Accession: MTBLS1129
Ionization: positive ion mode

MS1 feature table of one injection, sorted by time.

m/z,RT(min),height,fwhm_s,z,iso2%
881.711,3.83,3.8e3,2,-,-
698.182,3.83,3.6e3,2,-,-
315.177,3.83,4.2e3,3,-,-
705.368,3.83,4.0e3,3,-,-
881.454,3.83,3.4e3,1,-,-
398.761,3.84,5.7e3,22,-,-
231.907,3.84,5.5e3,79,-,-
665.358,3.84,4.3e3,2,-,-
674.593,3.84,3.9e3,2,-,-
886.472,3.84,8.8e3,2,3,-
674.844,3.84,6.7e3,2,2,-
675.095,3.84,5.3e3,2,-,-
747.901,3.84,4.1e3,3,-,-
361.201,3.85,4.2e3,2,-,-
741.476,3.86,2.0e4,3,-,-
578.110,3.86,1.3e4,2,-,-
648.848,3.86,1.3e4,3,-,-
255.942,3.86,1.1e4,3,-,-
522.575,3.86,1.0e4,2,-,-
778.415,3.86,9.8e3,3,-,-
739.967,3.86,8.4e3,2,-,-
738.142,3.86,8.4e3,2,-,-
737.963,3.86,8.3e3,2,-,-
702.442,3.86,6.8e3,6,1,-
649.183,3.86,6.2e3,3,-,-
818.423,3.86,5.7e3,2,1,-
778.615,3.86,5.6e3,3,-,-
622.744,3.86,5.2e3,2,-,-
622.944,3.86,4.8e3,3,-,-
540.594,3.86,4.1e3,2,-,-
464.301,3.86,3.7e3,3,-,-
428.687,3.86,3.7e3,3,2,-
312.683,3.86,3.4e3,3,2,-
409.714,3.87,1.8e4,3,2,-
158.118,3.87,1.8e4,2,1,-
739.844,3.87,1.2e4,2,-,-
648.680,3.87,1.1e4,3,3,-
418.208,3.87,9.6e3,3,2,-
738.276,3.87,8.0e3,2,-,-
778.212,3.87,7.0e3,3,-,-
482.309,3.87,6.9e3,3,1,-
500.321,3.87,6.8e3,3,1,-
719.464,3.87,6.6e3,3,-,-
648.512,3.87,4.5e3,3,1,-
598.355,3.87,4.1e3,4,1,-
778.813,3.87,4.0e3,3,-,-
756.951,3.87,1.6e4,3,-,-
740.475,3.88,1.3e4,4,-,-
649.340,3.89,4.8e3,2,2,-
852.789,3.90,9.4e3,2,3,-
649.583,3.90,6.2e3,2,2,-
822.436,3.90,6.0e3,2,-,-
865.773,3.90,4.5e3,2,-,-
770.428,3.90,1.3e4,3,-,-
986.919,3.90,4.5e3,2,-,-
542.367,3.91,2.0e4,2,1,-
786.421,3.91,9.7e3,3,-,-
943.506,3.91,7.9e3,2,-,-
943.707,3.91,7.0e3,3,-,-
943.306,3.91,6.6e3,3,-,-
786.256,3.91,6.5e3,3,3,-
786.762,3.91,6.0e3,2,-,-
986.719,3.91,4.3e3,2,-,-
822.764,3.91,4.1e3,3,-,-
546.361,3.91,5.1e3,2,-,-
686.445,3.91,4.8e3,2,-,-
399.769,3.93,5.2e3,28,-,-
675.759,3.93,3.7e3,3,-,-
782.565,3.94,8.4e3,12,-,-
679.686,3.94,5.7e3,3,3,-
675.361,3.94,5.3e3,3,-,-
815.830,3.94,4.9e3,1,-,-
675.563,3.94,4.2e3,3,-,-
816.028,3.94,3.6e3,3,-,-
679.856,3.94,7.3e3,3,3,-
815.631,3.94,5.1e3,2,-,-
785.589,3.95,6.7e3,9,-,-
814.421,3.95,4.0e3,3,-,-
758.568,3.95,1.6e4,26,1,-
780.552,3.95,6.3e3,10,-,-
237.002,3.97,3.5e3,4,-,-
760.583,3.97,1.8e4,15,1,-
784.582,3.97,7.3e3,13,-,-
942.235,3.97,3.6e3,3,-,-
808.580,3.98,5.4e3,10,-,-
761.015,3.98,3.7e3,2,-,-
806.564,3.98,3.5e3,15,-,-
239.969,3.98,5.5e3,4,-,-
272.936,3.98,5.4e3,3,-,-
783.580,3.99,4.2e3,3,-,-
412.776,4.00,3.8e3,31,-,-
712.576,4.00,3.6e3,3,-,-
702.443,4.01,6.8e3,2,1,-
841.333,4.01,3.6e3,3,-,-
273.956,4.01,7.2e3,3,-,-
280.097,4.01,6.7e3,1,-,-
787.600,4.02,5.4e3,15,-,-
732.450,4.04,1.4e4,2,1,-
754.424,4.04,4.4e3,2,-,-
414.335,4.04,5.2e3,2,-,-
750.462,4.05,2.0e4,3,1,-
592.369,4.05,4.2e3,3,-,-
272.933,4.06,6.4e3,11,-,-
788.618,4.06,5.5e3,19,-,-
847.445,4.07,5.1e3,2,-,-
846.950,4.08,8.9e3,3,3,-
704.457,4.08,2.0e4,2,1,-
846.774,4.08,5.8e3,3,3,-
528.354,4.09,5.3e3,3,-,-
810.597,4.09,4.9e3,15,-,-
546.361,4.09,3.7e3,2,-,-
510.341,4.09,3.5e3,2,-,-
508.325,4.09,5.3e3,2,-,-
296.117,4.13,6.0e3,2,-,-
770.465,4.13,1.2e4,3,1,-
756.426,4.14,2.4e4,4,1,14
718.961,4.14,2.1e4,2,-,-
740.730,4.14,1.8e4,2,-,-
560.622,4.14,1.6e4,2,-,-
590.390,4.14,1.3e4,3,-,-
378.714,4.14,1.2e4,3,2,-
542.605,4.14,7.8e3,2,-,-
724.481,4.14,4.2e3,2,-,-
299.110,4.14,3.6e3,3,-,-
716.730,4.17,2.1e4,2,-,-
558.792,4.17,2.1e4,2,-,-
698.447,4.17,1.4e4,3,1,-
658.415,4.17,1.3e4,2,1,-
540.588,4.17,1.1e4,2,-,-
722.465,4.17,1.0e4,3,-,-
482.310,4.17,8.7e3,3,1,-
738.928,4.17,8.0e3,2,-,-
377.706,4.17,5.9e3,3,-,-
375.234,4.17,4.8e3,3,-,-
640.402,4.17,4.2e3,2,-,-
522.575,4.17,4.2e3,1,-,-
464.302,4.17,3.9e3,3,-,-
500.322,4.17,1.6e4,2,1,-
684.427,4.17,8.2e3,3,1,-
735.468,4.18,3.5e3,8,-,-
213.145,4.20,3.9e3,3,-,-
752.559,4.20,4.9e3,25,-,-
458.254,4.21,6.7e3,2,1,-
357.137,4.21,4.1e3,4,-,-
236.999,4.22,3.9e3,5,-,-
487.149,4.22,3.5e3,2,-,-
266.174,4.23,5.3e3,3,-,-
226.178,4.23,4.5e3,1,-,-
676.341,4.23,4.1e3,2,2,-
307.183,4.24,3.8e3,3,-,-
247.244,4.27,1.6e4,3,-,-
479.142,4.28,1.6e4,3,1,100
290.074,4.28,8.2e3,3,-,-
292.073,4.28,3.6e3,4,-,-
724.420,4.28,1.0e4,2,1,-
544.349,4.28,7.3e3,2,1,-
756.446,4.29,4.6e3,3,1,-
202.216,4.29,8.5e3,2,-,-
353.229,4.31,5.3e3,3,-,-
126.989,4.31,4.1e3,8,-,-
255.945,4.32,1.1e4,11,-,-
262.113,4.32,5.5e3,3,-,-
733.498,4.32,3.6e3,3,-,-
732.482,4.33,9.6e3,2,-,-
754.470,4.33,3.6e3,2,-,-
262.236,4.34,9.9e3,3,-,-
199.184,4.35,8.6e3,3,-,-
717.080,4.37,1.4e4,1,-,-
754.412,4.37,9.8e3,2,1,20
558.792,4.37,8.8e3,1,-,-
540.350,4.37,4.1e3,3,-,-
412.282,4.38,4.1e3,3,1,-
272.933,4.39,8.2e3,14,-,-
245.135,4.40,3.6e3,3,-,-
246.151,4.40,5.4e3,4,-,-
752.456,4.40,3.9e3,1,-,-
572.379,4.41,3.5e3,3,-,-
754.468,4.41,1.2e4,2,1,-
574.395,4.41,1.1e4,2,1,-
556.384,4.41,8.4e3,2,1,-
538.372,4.41,6.1e3,2,1,-
216.101,4.41,5.3e3,2,-,-
236.999,4.42,4.2e3,11,-,-
210.186,4.43,4.0e3,3,-,-
273.955,4.43,3.7e3,17,-,-
764.437,4.43,3.5e3,3,-,-
255.945,4.44,1.1e4,2,-,-
583.361,4.44,6.4e3,2,-,-
741.457,4.45,2.1e4,3,-,-
126.989,4.45,4.1e3,3,-,-
764.427,4.45,3.8e3,3,-,-
188.918,4.51,9.1e3,2,-,-
231.907,4.51,7.6e3,61,-,-
90.526,4.53,4.7e3,26,-,-
732.449,4.53,3.6e3,2,-,-
255.945,4.53,1.3e4,7,-,-
239.966,4.54,7.7e3,10,-,-
181.122,4.54,4.2e3,3,-,-
557.220,4.56,7.2e3,3,-,-
236.999,4.59,4.1e3,9,-,-
